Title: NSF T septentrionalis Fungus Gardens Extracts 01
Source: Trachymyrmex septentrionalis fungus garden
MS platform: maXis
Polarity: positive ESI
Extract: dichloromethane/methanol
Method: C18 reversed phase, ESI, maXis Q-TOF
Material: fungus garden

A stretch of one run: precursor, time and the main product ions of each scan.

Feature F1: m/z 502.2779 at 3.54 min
strong (>30%): 184.0733
medium (5-30%): 185.0777 210.1290 221.1293 229.1162 232.1011 241.1632 246.1468 247.1254 253.1584 259.1044 262.1294 287.1223 312.1832 317.0931 319.1637 324.0597 328.1192 332.1110 336.0821 420.2646 447.1178 467.2895 470.1782 483.2214 485.2978 500.2539 500.3447

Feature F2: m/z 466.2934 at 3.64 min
strong (>30%): 466.2930
medium (5-30%): 243.1341 250.1461 283.1479
weak (<5%): 188.0803 239.0696 241.1615 261.1050 262.0759 275.1657 283.0775 284.1097 293.1359 301.0350 301.7416 306.1927 314.0976 335.1899 349.0765 360.0682 362.1029 364.1864 372.1931 382.2213 402.0605 403.9818 435.1074 464.2713

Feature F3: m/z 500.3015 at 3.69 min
strong (>30%): 498.2841 500.2953
medium (5-30%): 189.0594 189.1391 195.0603 201.0867 215.1473 229.1171 234.1298 235.0773 257.1597 267.1582 273.0518 287.1551 289.1639 299.1085 307.1632 333.1157 339.1648 343.1143 347.1193 406.2046 407.2352 431.2669 464.2787 479.1900 483.2968 497.2910

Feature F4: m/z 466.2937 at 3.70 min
strong (>30%): 466.2937
medium (5-30%): 175.1099 185.1388 199.1200 228.0748 233.1352 236.1160 241.1218 249.0719 250.1201 253.1223 267.0681 273.1928 279.1696 287.0363 292.1793 292.2145 303.0922 304.0357 342.1002 355.1979 376.1741 390.1379 396.1105 403.6718 405.1878 414.0498 450.2138

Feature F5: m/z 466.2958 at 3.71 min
strong (>30%): 466.2932
medium (5-30%): 251.1164 464.2745
weak (<5%): 177.0878 185.0921 187.1471 200.1309 211.1379 212.1398 214.0838 219.0809 272.1663 285.1320 293.1507 311.1070 314.0289 323.1173 347.1644 352.1294 354.1976 357.2374 411.2491 423.2076 423.2835 431.2524 449.2035 463.3244 464.2324

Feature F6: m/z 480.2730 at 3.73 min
strong (>30%): 480.2731
medium (5-30%): 189.1296 192.1101 223.1511 225.1413 230.1266 244.1395 247.1326 258.0843 259.0944 265.1518 270.0811 272.1101 281.0969 283.1638 291.1373 314.1469 319.1739 325.1064 338.0472 348.2016 361.0377 365.1947 366.1418 371.1720 371.2207 417.1686 463.3033

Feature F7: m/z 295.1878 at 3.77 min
strong (>30%): 295.1874
medium (5-30%): 174.1145 175.1121 175.1510 182.0943 196.1103 201.1310 202.1045 205.1593 210.0909 221.0446 226.1047 229.0822 229.1558 233.0376 234.1493 251.1463 255.1360 259.0904 262.1005 271.1126 274.1104 277.1742 278.1120 279.0882 279.1527 282.1587 293.1277

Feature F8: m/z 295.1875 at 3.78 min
strong (>30%): 295.1914
medium (5-30%): 171.1182 177.0197 187.1072 190.0144 190.1266 199.0285 203.1065 207.1593 217.1452 220.2292 221.0680 221.1341 222.1364 223.0943 223.1213 234.0872 245.0043 247.1789 250.0757 253.1321 261.1448 263.1816 264.1692 275.2031 281.0543 283.0645 293.1728

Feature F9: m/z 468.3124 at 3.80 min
strong (>30%): 466.2979 468.3097
medium (5-30%): 190.1353 202.0624 207.1157 219.0726 224.0142 226.1015 235.1143 247.1730 253.0830 281.1576 283.1078 292.1156 295.1785 301.1217 304.0966 309.0827 309.1727 311.2072 333.1871 368.2022 371.1118 389.1823 408.1251 439.1934 450.2573 465.2509

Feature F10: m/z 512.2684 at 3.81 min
strong (>30%): 189.1268 203.1083 227.1442 293.1892 305.2248 309.1858 323.2370 325.2406 333.2315 351.2327 352.2421 369.2427 370.2482 493.2747
medium (5-30%): 324.2362 325.1288 332.0965 334.2189 341.2477 361.0223 379.2269 404.1111 411.2504 435.2674 497.2748 509.2474 509.2958 510.3195

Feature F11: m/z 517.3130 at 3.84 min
strong (>30%): 185.1295 215.1404 251.1416 335.2025 345.1740 515.2524 517.3161
medium (5-30%): 175.1093 179.0609 183.1152 195.0756 205.1621 209.1404 249.1255 251.1822 269.1965 275.1654 279.1653 289.1726 423.2625 442.1000 453.2960 460.1497 466.3003 467.2914 497.2905 499.2957 500.3070

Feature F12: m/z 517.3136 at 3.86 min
strong (>30%): 171.1174 173.0961 187.1140 243.1365 483.3158 500.3120 517.3119
medium (5-30%): 183.1107 189.0914 209.1549 219.1370 221.1328 231.0598 245.1293 247.1486 253.1940 269.1505 285.1798 320.1242 347.1205 349.0949 357.2387 399.2110 407.2225 410.3010 481.2923 499.3147 515.2781

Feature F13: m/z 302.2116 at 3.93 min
strong (>30%): 300.1964 302.2133
medium (5-30%): 188.1232 192.0761 205.1568 216.1174 222.0750 223.1151 225.9143 239.0574 243.1284 265.1506 285.0574 293.1016 295.0674
weak (<5%): 185.0974 201.0856 203.1411 223.1374 225.0629 238.1248 242.1249 255.1830 257.1021 268.1701 269.1705 282.0789 286.1921

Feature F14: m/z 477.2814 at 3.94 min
strong (>30%): 185.1133 191.1051 201.0887 211.1083 215.1388 216.1485 239.1399 245.0471 276.1772 277.1952 279.1378 293.1443 297.1495 303.0836 316.1460 323.1924 349.1746 365.1367 374.0921 378.0917 379.2263 389.0782 393.2386 399.2544 400.2712 443.2222 459.2715 475.1808

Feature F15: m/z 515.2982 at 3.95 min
strong (>30%): 195.0281 213.1329 229.0844 232.1786 236.1088 241.1564 280.1850 283.1715 287.1228 307.1487 311.1681 314.1653 318.1296 331.1565 341.2129 345.1430 354.2470 361.0962 370.1846 391.0933 405.2484 423.2523 469.2595 476.2867 479.2729 481.2953 512.2973 513.2789

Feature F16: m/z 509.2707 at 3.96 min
strong (>30%): 199.1498 202.0949 211.0959 219.1382 227.1408 247.1306 255.1353 261.1073 287.1664 293.1224 305.1968 313.2155 316.1529 327.1535 337.1766 347.1229 349.2260 369.2485 393.2776 407.2256 409.2319 412.2642 425.2245 437.2993 445.2497 475.2762 507.2463 509.2719

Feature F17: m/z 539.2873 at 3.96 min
strong (>30%): 539.2888
medium (5-30%): 218.1640 229.1589 272.1366 287.1949 288.1174 290.0835 291.1671 294.0754 297.0758 303.1304 311.1879 311.2296 326.6659 365.2501 381.1971 382.1927 402.2263 411.2904 418.1481 425.2726 440.6691 455.3124 476.2602 479.3254 487.1460 518.3148 537.2943

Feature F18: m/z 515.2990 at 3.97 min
strong (>30%): 185.1285 197.1313 203.1069 205.0819 209.1367 215.1427 217.1299 219.1394 227.1068 239.1025 243.1418 251.0497 263.1456 265.1586 271.1757 296.1670 297.2035 323.2005 341.2015 346.1000 365.2042 420.2041 433.2661 465.3056 482.2981 512.2868 512.3403 513.2862

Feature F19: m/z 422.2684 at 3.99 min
strong (>30%): 422.2670
medium (5-30%): 219.0572
weak (<5%): 187.1059 204.0635 227.1475 233.0102 243.1806 244.1830 251.1237 266.1075 279.1192 293.1534 297.1104 301.1883 304.0904 307.1216 313.1826 322.1036 343.1566 344.2372 345.2214 349.1122 351.0905 359.2587 369.2517 393.1872 407.2611 420.2654

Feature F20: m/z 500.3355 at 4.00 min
strong (>30%): 500.3382
medium (5-30%): 195.1257 199.1182 213.0666 217.1224 227.1427 233.1118 237.1233 239.0752 253.1573 261.1130 263.1598 265.1927 269.0915 269.1530 271.1234 274.1570 299.1152 301.0627 316.0757 363.2592 399.2679 433.2779 443.2351 482.3115 497.2843 498.2427 498.2924

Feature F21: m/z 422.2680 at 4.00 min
strong (>30%): 422.2673
medium (5-30%): 195.0744 213.1233 223.1110 229.1541 261.1369 267.1696 268.1461 277.0825 282.1585 289.1583 293.1553 294.2001 309.1486 315.0802 330.0000 339.0959 376.2574 405.2156
weak (<5%): 193.0527 195.1151 214.0692 227.1059 250.0904 279.1348 313.1949 316.2270 387.1839

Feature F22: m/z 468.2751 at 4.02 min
strong (>30%): 466.2937 468.2768
medium (5-30%): 184.0650 203.1140 247.1307 301.1415 308.1346 355.2326 452.0300 465.2816
weak (<5%): 189.0567 233.1502 249.1130 285.0718 307.9836 311.0137 315.1966 320.9827 326.0948 334.1871 335.0647 353.1544 354.1936 416.2877 432.1385 450.2690 451.2864 466.2208

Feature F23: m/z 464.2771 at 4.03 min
strong (>30%): 464.2776
medium (5-30%): 279.1715 462.2693
weak (<5%): 175.1544 184.0840 193.0835 199.1147 236.0651 252.1475 265.1500 270.1178 271.1288 292.1952 299.2027 307.0746 320.1689 325.1447 336.2337 343.1844 343.2265 348.0728 373.2601 389.2045 391.2538 399.2365 403.2765 426.2957 436.1450

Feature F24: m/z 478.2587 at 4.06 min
strong (>30%): 478.2571
medium (5-30%): 189.0915 197.0228 199.1211 201.0560 207.1715 229.0870 235.1425 236.1499 245.1302 263.1376 269.1899 275.1851 296.1479 301.1784 305.1808 322.0664 323.1918 333.1046 339.2082 343.1704 373.2186 377.2106 396.2596 419.2419 432.3201 462.2272 476.3014

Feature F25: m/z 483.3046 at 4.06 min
strong (>30%): 327.1576 480.2712 481.2744
medium (5-30%): 203.0755 205.0819 215.1051 216.1010 218.1123 219.1322 221.0911 221.1671 223.1539 239.0787 271.1702 292.0956 294.0663 315.2244 319.1321 321.0688 344.2501 353.2115 362.1955 398.2800 411.2217 422.3247 430.1151 435.2877 467.2862

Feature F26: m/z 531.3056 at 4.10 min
strong (>30%): 211.1088 227.1436 253.1565 277.1135 318.2255 335.2381 336.2411 351.2349 460.2548 461.2624 478.2600 528.2853 528.3334 529.2815 529.3036
medium (5-30%): 201.1257 228.1502 250.1224 293.1551 338.0644 352.1539 353.2502 354.2425 361.1624 371.2620 378.1751 433.2674 497.2599

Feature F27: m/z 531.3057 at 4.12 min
strong (>30%): 215.1456 335.2353 353.2557 354.2542 478.2660 496.2725 529.2711
medium (5-30%): 183.1163 189.1268 209.1360 219.1025 227.1085 227.1418 231.1411 237.1457 289.1188 301.1506 307.2473 319.1859 336.2396 411.2427 433.2743 451.2906 452.2845 460.2612 480.2577 483.2291 495.2681

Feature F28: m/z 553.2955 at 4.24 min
strong (>30%): 553.2935
medium (5-30%): 173.0622 205.0988 213.1593 227.1473 229.0690 237.1287 245.1183 247.1690 253.0450 265.0788 277.1780 281.1677 343.1517 372.2412 377.2328 383.2237 415.1899 422.1194 429.2558 479.2258 480.2594 493.1634 496.1625 504.2624 535.2612 550.3052 551.3135

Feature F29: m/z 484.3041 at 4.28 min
strong (>30%): 484.3050
medium (5-30%): 261.1607 319.1874 467.3186 481.2669
weak (<5%): 187.1473 193.1144 201.1629 215.1158 217.1265 229.1265 229.1646 243.0974 275.1724 279.1646 283.2034 301.1899 314.1461 315.1898 320.1867 327.2278 343.1593 428.3344 432.2942 441.2987 449.3046 452.2717 482.2917

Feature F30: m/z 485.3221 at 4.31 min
strong (>30%): 319.1884
medium (5-30%): 175.1100 192.1053 213.1271 231.1340 237.1611 243.1339 245.1538 245.2190 251.1759 255.1717 258.1566 261.1560 269.1957 269.2254 272.1798 281.1872 301.1762 320.1976 323.1972 361.2549 411.2922 431.2903 433.2797 433.2971 482.2842 483.2504 483.2879

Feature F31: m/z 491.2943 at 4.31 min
strong (>30%): 345.0623
medium (5-30%): 185.0988 197.1332 198.0963 202.1283 222.0256 234.1508 243.1417 253.1957 254.1580 261.1537 263.1585 275.1375 285.1241 292.1996 293.1999 315.1621 330.0370 341.2467 346.0628 357.1688 419.2935 425.2747 438.2999 441.2703 458.2899 471.3336 476.3286

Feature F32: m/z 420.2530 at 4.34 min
strong (>30%): 420.2518
medium (5-30%): 211.1467 255.1335 283.1366 335.2101 336.0667 336.1215 372.0601 390.2055
weak (<5%): 177.1279 181.0869 197.1283 201.1312 211.0478 219.1367 247.0882 251.0457 253.1579 254.1263 265.1199 271.2079 289.1848 299.0570 303.1639 315.0608 337.1288 339.1741 375.0296

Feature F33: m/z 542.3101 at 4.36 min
strong (>30%): 233.1119 295.1357 319.0615 493.1232 539.3574 540.3898 542.3120
medium (5-30%): 193.0850 194.1649 199.0773 203.1382 207.1324 219.1012 224.1174 241.0889 242.0872 277.1143 289.1126 301.1188 321.1099 325.1832 326.1833 333.1565 385.2790 427.2193 493.1964 539.3000 540.3602

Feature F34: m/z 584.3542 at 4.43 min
strong (>30%): 184.0742
medium (5-30%): 176.0779 227.0996 242.1627 319.1445 343.1376 344.1934 355.0970 371.1757 412.2068 416.1619 424.7399 430.3051 438.2402 449.2643 452.2968 473.2724 493.2410 499.2969 533.1714 534.3146 536.2387 548.3329 549.2775 554.2602 564.3608 582.2498 582.3160

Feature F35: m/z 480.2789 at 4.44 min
strong (>30%): 197.1348 203.1093 210.1370 211.1120 211.1566 215.1414 247.0663 253.1207 255.0599 267.1767 281.1534 283.1758 295.2040 298.1891 317.1019 317.1452 343.1556 353.2585 356.1926 359.2481 377.2475 383.2133 418.2849 430.2921 443.2773 447.2879 455.1856 480.2856

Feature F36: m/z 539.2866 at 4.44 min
strong (>30%): 229.1454 231.1410 413.2624 484.2532 537.2981
medium (5-30%): 227.1398 254.1260 260.1394 278.1534 283.2005 297.1003 331.1858 353.2600 402.3638 435.6898 441.3016 447.2537 449.2684 458.2750 468.3241 485.2493 486.3127 497.2526 500.2899 502.2611 503.2569 511.7475 521.3311

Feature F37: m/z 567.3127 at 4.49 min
strong (>30%): 567.3097
medium (5-30%): 202.1021 493.2745 565.2979
weak (<5%): 187.1070 207.1161 208.1378 211.1269 219.1672 253.0659 265.1792 271.1387 287.1590 337.1593 361.1662 376.1725 395.0909 424.2598 427.2184 435.2491 440.3101 452.8938 455.2182 457.2210 487.3036 532.2842 535.1678 537.2824

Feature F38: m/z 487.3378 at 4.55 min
strong (>30%): 487.3395
medium (5-30%): 171.1165 197.1304 205.1610 213.1337 217.1187 227.1451 233.1563 249.1294 269.1579 273.1858 283.1734 287.1617 295.2046 297.1901 305.1360 315.2280 319.2046 323.2065 327.2400 375.1687 395.2549 451.2804 451.3188 452.2707 454.3372 469.2957 469.3307

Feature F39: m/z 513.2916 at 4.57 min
strong (>30%): 183.1009 188.1222 203.1096 206.1156 210.0921 243.1003 253.1675 263.1834 276.1343 281.1685 287.0995 303.1141 313.1760 316.1439 323.1934 339.1951 363.1526 367.2398 405.1826 410.2731 414.2099 431.2526 460.2542 496.2980 497.2764 511.2829 511.3217 511.3436

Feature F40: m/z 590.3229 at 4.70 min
strong (>30%): 436.3204 437.3247 590.3231
medium (5-30%): 209.0484 213.0135 227.1759 249.1486 251.0914 271.2745 295.1302 309.1358 337.1310 362.2178 405.2879 418.3154 420.9381 422.2070 447.2578 468.0804 491.2837 491.6805 503.7871 516.1851 516.2853 517.2775 533.3143 561.2545 588.3116

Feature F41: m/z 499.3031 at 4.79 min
strong (>30%): 191.1430 197.1328 208.0664 213.1247 213.1631 219.1409 225.1552 241.1999 262.1146 269.1888 293.1866 297.1454 319.2439 321.2531 337.2550 339.2714 355.2065 419.2916 464.2795 465.2933 467.2502 467.3111 483.3085 484.3135 497.2493 497.2971 497.3301 499.2988

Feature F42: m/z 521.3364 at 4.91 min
strong (>30%): 392.2940 521.3373
medium (5-30%): 185.0992 187.1118 187.1482 203.1411 235.1751 261.1895 270.1901 273.1795 286.1891 297.1451 339.1920 345.2064 345.2576 393.2993 397.1627 410.2766 421.3190 441.2574 473.3260 484.3200 501.2741 503.3051 504.3045 519.2633 519.3029 519.3290

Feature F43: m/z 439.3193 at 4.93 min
strong (>30%): 173.1346 176.0933 185.0885 187.1086 199.1470 203.1857 204.0643 211.0961 217.1261 223.1504 238.1618 241.1242 241.1901 248.1499 249.2255 265.1023 273.0939 281.1455 305.2204 306.1455 319.1656 323.2314 349.1659 358.1776 393.2923 394.2993 423.2170 437.2166

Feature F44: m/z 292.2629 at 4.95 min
strong (>30%): 219.1728
medium (5-30%): 203.1414 204.1422 220.1759
weak (<5%): 177.1251 178.0801 188.1237 189.0951 189.1187 201.0570 202.1001 206.8011 209.1295 212.1148 219.0657 222.1869 231.0601 232.1382 238.1115 252.1871 273.0377 278.8603 290.2431

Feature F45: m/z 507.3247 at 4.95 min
strong (>30%): 505.3287 507.3192
medium (5-30%): 172.1213 185.1309 189.0933 199.1122 201.1262 211.1471 215.1445 259.1524 268.1742 275.1641 279.1771 283.1347 297.1885 299.1931 329.1465 355.1975 385.2062 387.1800 448.1878 463.3328 464.3204 464.3670 470.2999 486.3260 489.3596 490.2947

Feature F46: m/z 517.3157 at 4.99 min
strong (>30%): 183.1143 189.1222 201.1287 205.1591 245.1554 253.1204 344.1519 421.3082 483.3321 497.3240 515.3383 517.3107
medium (5-30%): 233.1129 301.1620 311.2078 314.6898 335.1564 377.2514 435.2669 437.3017 451.2852 453.2490 454.3018 465.2978 481.3077 485.1397 498.2920 514.3022

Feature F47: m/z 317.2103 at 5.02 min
strong (>30%): 187.0742 188.0791 197.1314 211.1487 213.0907 253.1935 299.1975 317.2087
medium (5-30%): 183.1145 189.0799 199.1463 201.1665 209.1078 210.1339 219.1310 235.1373 238.1697 243.2149 254.0681 254.2055 255.2110 256.2156 271.2079 272.2082 275.1616 283.1063 284.1339 295.0947

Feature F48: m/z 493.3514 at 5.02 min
strong (>30%): 177.1393 184.0699 185.1336 220.0953 221.0759 223.1482 227.1427 230.1215 233.1236 233.2007 237.1675 241.1604 243.1369 243.1683 278.1584 285.1824 289.1076 309.1832 397.2543 397.3059 401.0046 419.2922 455.2653 456.2792 457.3408 463.2378 472.3400 491.2919

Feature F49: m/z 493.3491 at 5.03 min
strong (>30%): 185.1289 197.1336 203.1414 204.1104 215.1430 215.1775 217.1251 221.1166 228.1504 229.1209 237.1680 239.1715 247.1651 257.1111 267.2077 283.1603 321.2244 327.2384 335.2563 381.1883 397.2640 409.3086 421.3043 437.2909 475.3231 490.2484 491.3271 493.3421

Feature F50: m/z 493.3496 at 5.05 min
strong (>30%): 175.1140 187.1491 198.0972 201.1288 209.1154 215.1404 221.1340 229.1556 241.1245 241.1574 243.1735 257.1972 270.1550 283.1776 297.1942 301.1770 343.2665 383.2938 401.2096 420.1123 420.2153 420.2948 439.3218 440.3350 450.3112 490.3441 491.3040 491.3284

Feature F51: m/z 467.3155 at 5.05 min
strong (>30%): 184.0733 185.0951 185.1314 186.1360 197.1434 201.1617 207.1414 211.1674 235.0977 239.1790 239.1974 245.1167 248.0857 260.1782 263.1711 299.1625 299.1996 305.1709 328.1045 343.1921 381.2627 384.2675 393.2416 411.2506 427.1953 464.3486 465.3203 465.3606
